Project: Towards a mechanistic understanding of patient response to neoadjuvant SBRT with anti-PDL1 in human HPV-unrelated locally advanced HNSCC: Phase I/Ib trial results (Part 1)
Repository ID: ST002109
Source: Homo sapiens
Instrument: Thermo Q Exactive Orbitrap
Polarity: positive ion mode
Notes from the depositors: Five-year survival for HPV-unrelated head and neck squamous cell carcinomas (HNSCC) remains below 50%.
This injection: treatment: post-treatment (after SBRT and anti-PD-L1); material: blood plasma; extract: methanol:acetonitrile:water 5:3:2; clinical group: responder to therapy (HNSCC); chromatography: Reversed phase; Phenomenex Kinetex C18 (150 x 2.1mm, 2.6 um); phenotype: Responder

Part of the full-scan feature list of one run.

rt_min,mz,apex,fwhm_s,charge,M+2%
0.42,193.122,2.7e4,22,-,-
0.42,204.123,2.7e4,17,-,-
0.42,133.050,2.6e4,4,-,-
0.42,188.092,2.6e4,7,-,-
0.42,109.076,2.6e4,5,-,-
0.42,115.087,3.1e4,18,-,-
0.42,88.113,2.8e4,6,-,-
0.42,118.065,2.8e4,13,-,-
0.42,200.092,2.7e4,8,-,-
0.42,107.086,2.6e4,7,-,-
0.42,195.102,2.2e4,4,-,-
0.43,185.081,3.1e4,5,-,-
0.43,253.216,2.5e4,4,-,-
0.43,171.065,2.5e4,4,-,-
0.44,156.077,2.5e4,2,-,-
0.44,762.178,2.5e4,2,-,-
0.45,143.959,2.9e4,14,-,-
0.45,115.070,2.7e4,8,-,-
0.45,109.065,2.5e4,5,-,-
0.46,152.100,2.9e4,8,-,-
0.46,182.093,2.6e4,3,-,-
0.46,174.076,2.4e4,2,-,-
0.46,99.014,2.2e4,3,-,-
0.47,181.072,3.1e4,9,-,-
0.47,81.034,3.0e4,11,-,-
0.48,216.123,2.9e4,14,-,-
0.48,197.117,3.3e4,6,-,-
0.48,374.097,2.7e4,5,-,-
0.49,109.029,2.7e4,9,-,-
0.49,201.076,2.3e4,3,-,-
0.50,253.216,2.7e4,4,-,-
0.51,211.133,3.4e4,25,-,-
0.51,613.163,3.4e4,7,-,-
0.51,361.150,3.3e4,20,-,-
0.51,158.986,3.1e4,7,-,-
0.51,241.179,2.8e4,14,-,-
0.51,227.022,2.8e4,14,-,-
0.51,214.988,2.6e4,5,-,-
0.51,762.178,2.4e4,2,-,-
0.52,315.093,1.4e5,34,-,-
0.52,203.052,3.6e4,10,-,-
0.52,539.145,3.1e4,4,-,-
0.52,102.014,3.1e4,17,-,-
0.52,96.961,2.8e4,5,-,-
0.52,126.046,2.6e4,9,-,-
0.52,485.112,2.5e4,3,-,-
0.52,163.112,2.4e4,4,-,-
0.52,118.065,2.3e4,3,-,-
0.55,181.028,2.9e5,4,-,-
0.55,186.018,2.9e5,2,-,-
0.55,283.993,2.8e5,2,-,-
0.55,174.991,2.7e5,2,-,-
0.55,211.039,2.4e5,3,-,-
0.55,156.984,2.2e5,2,-,-
0.55,325.019,2.1e5,2,-,-
0.55,340.997,2.1e5,2,-,-
0.55,286.942,2.0e5,2,-,-
0.55,388.901,2.0e5,2,-,-
0.55,193.002,2.0e5,2,-,-
0.55,126.537,1.9e5,3,-,-
0.55,226.050,1.9e5,3,-,-
0.55,259.937,1.8e5,1,-,-
0.55,270.964,1.8e5,2,-,-
0.55,182.033,1.7e5,2,-,-
0.55,177.007,1.7e5,2,-,-
0.55,159.017,1.7e5,2,-,-
0.55,245.915,1.6e5,2,-,-
0.55,155.013,1.5e5,2,-,-
0.55,263.926,1.4e5,2,-,-
0.55,299.003,1.4e5,2,-,-
0.55,271.916,1.3e5,1,-,-
0.55,111.519,1.1e5,2,-,-
0.55,143.004,1.1e5,2,-,-
0.55,163.002,1.1e5,2,-,-
0.55,170.041,1.0e5,2,-,-
0.55,133.968,1.0e5,2,-,-
0.55,174.995,9.6e4,2,-,-
0.55,198.011,9.0e4,2,-,-
0.55,115.958,9.0e4,1,-,-
0.55,144.992,8.6e4,2,-,-
0.55,272.961,7.9e4,2,-,-
0.55,159.014,6.4e4,2,-,-
0.55,344.875,2.6e5,1,-,-
0.55,372.924,2.6e5,2,-,-
0.55,346.908,2.1e5,3,-,-
0.55,260.977,1.8e5,2,-,-
0.55,429.928,1.6e5,2,-,-
0.55,317.981,1.6e5,2,-,-
0.55,328.897,1.5e5,2,-,-
0.55,188.023,1.5e5,3,-,-
0.55,203.034,7.5e4,2,-,-
0.56,278.987,1.2e5,1,-,-
0.56,80.035,1.0e5,2,-,-
0.56,442.877,9.8e4,1,-,-
0.56,187.056,7.8e4,2,-,-
0.56,286.026,1.8e5,2,-,-
0.56,142.035,1.4e5,3,-,-
0.56,247.948,1.3e5,2,-,-
0.56,195.061,1.3e5,2,-,-
0.56,177.024,1.2e5,2,-,-
0.56,116.986,8.7e4,2,-,-
0.56,126.983,7.7e4,2,-,-
0.57,165.051,3.0e5,3,-,-
0.57,310.953,2.7e5,1,-,-
0.57,95.546,2.5e5,3,-,-
0.57,105.004,2.4e5,3,-,-
0.57,198.940,2.3e5,3,-,-
0.57,142.052,2.3e5,3,-,-
0.57,196.973,2.0e5,1,-,-
0.57,214.984,1.7e5,2,-,-
0.57,86.993,1.6e5,3,-,-
0.57,68.983,1.4e5,2,-,-
0.57,156.014,1.3e5,2,-,-
0.57,71.530,1.2e5,2,-,-
0.57,197.040,1.0e5,2,-,-
0.57,210.072,9.5e4,2,-,-
0.57,193.028,7.1e4,2,-,-
0.57,284.938,3.2e5,2,-,-
0.57,238.000,2.8e5,2,-,-
0.57,94.544,2.7e5,4,-,-
0.57,93.016,2.6e5,2,-,-
0.57,241.964,2.4e5,3,-,-
0.57,326.931,2.3e5,2,-,-
0.57,140.002,2.3e5,3,-,-
0.57,168.010,2.2e5,3,-,-
0.57,396.885,2.1e5,2,-,-
0.57,158.012,2.0e5,4,-,-
0.57,165.067,1.9e5,4,-,-
0.57,72.029,1.8e5,3,-,-
0.57,526.843,1.7e5,1,-,-
0.57,177.996,1.4e5,3,-,-
0.57,231.065,1.3e5,2,-,-
0.57,168.513,1.3e5,2,-,-
0.57,378.940,1.3e5,1,-,-
0.57,106.024,1.2e5,3,-,-
0.57,147.516,1.2e5,2,-,-
0.57,149.016,8.7e4,3,-,-
0.58,147.990,3.1e5,4,-,-
0.58,115.087,2.8e5,3,-,-
0.58,114.559,2.3e5,4,-,-
0.58,213.018,2.2e5,4,-,-
0.58,180.044,2.0e5,4,-,-
0.58,91.525,2.0e5,4,-,-
0.58,362.886,1.9e5,3,-,-
0.58,394.918,1.8e5,1,-,-
0.58,278.893,1.3e5,2,-,-
0.58,80.989,9.4e4,3,-,-
0.58,101.528,2.6e5,2,-,-
0.58,810.826,2.6e5,1,-,-
0.58,67.511,2.4e5,2,-,-
0.58,468.923,2.4e5,2,-,-
0.58,486.112,2.3e5,4,-,-
0.58,82.020,2.3e5,2,-,-
0.58,108.537,2.2e5,2,-,-
0.58,400.935,2.1e5,1,-,-
0.58,962.778,2.1e5,2,-,-
0.58,113.036,2.0e5,2,-,-
0.58,88.526,2.0e5,4,-,-
0.58,97.534,1.9e5,2,-,-
0.58,115.029,1.8e5,3,-,-
0.58,157.028,1.7e5,4,-,-
0.58,224.927,1.6e5,2,-,-
0.58,97.029,1.6e5,4,-,-
0.58,72.010,1.5e5,3,-,-
0.58,321.034,1.3e5,1,-,-
0.58,389.021,1.2e5,1,-,-
0.58,120.045,1.2e5,3,-,-
0.58,203.223,1.1e5,2,-,-
0.58,113.529,1.1e5,3,-,-
0.58,111.538,9.9e4,2,-,-
0.59,742.838,3.0e5,1,-,-
0.59,292.914,2.7e5,2,-,-
0.59,878.812,2.0e5,2,-,-
0.59,135.053,1.7e5,4,-,-
0.59,372.883,1.6e5,2,-,-
0.59,101.004,1.5e5,4,-,-
0.59,644.831,1.3e5,2,-,-
0.59,487.109,1.3e5,4,-,-
0.60,798.826,3.1e5,1,-,-
0.60,680.868,3.0e5,2,-,-
0.60,597.873,2.3e5,2,-,-
0.60,759.851,2.0e5,1,-,-
0.60,440.870,1.9e5,2,-,-
0.60,816.843,1.9e5,2,-,-
0.60,691.865,1.7e5,1,-,-
0.60,884.829,1.7e5,2,-,-
0.60,508.857,1.4e5,2,-,-
0.60,827.839,1.1e5,1,-,-
0.60,632.368,1.0e5,1,-,-
0.60,211.984,9.5e4,3,-,-
0.60,563.879,8.1e4,1,-,-
0.60,734.349,2.3e5,1,-,-
0.60,741.834,2.2e5,1,-,-
0.60,338.965,1.6e5,3,-,-
0.60,870.323,1.6e5,1,-,-
0.60,809.821,1.3e5,2,-,-
0.60,700.356,1.3e5,1,-,-
0.60,877.808,1.3e5,1,-,-
0.60,255.120,9.8e4,2,-,-
0.61,406.952,3.1e5,3,-,-
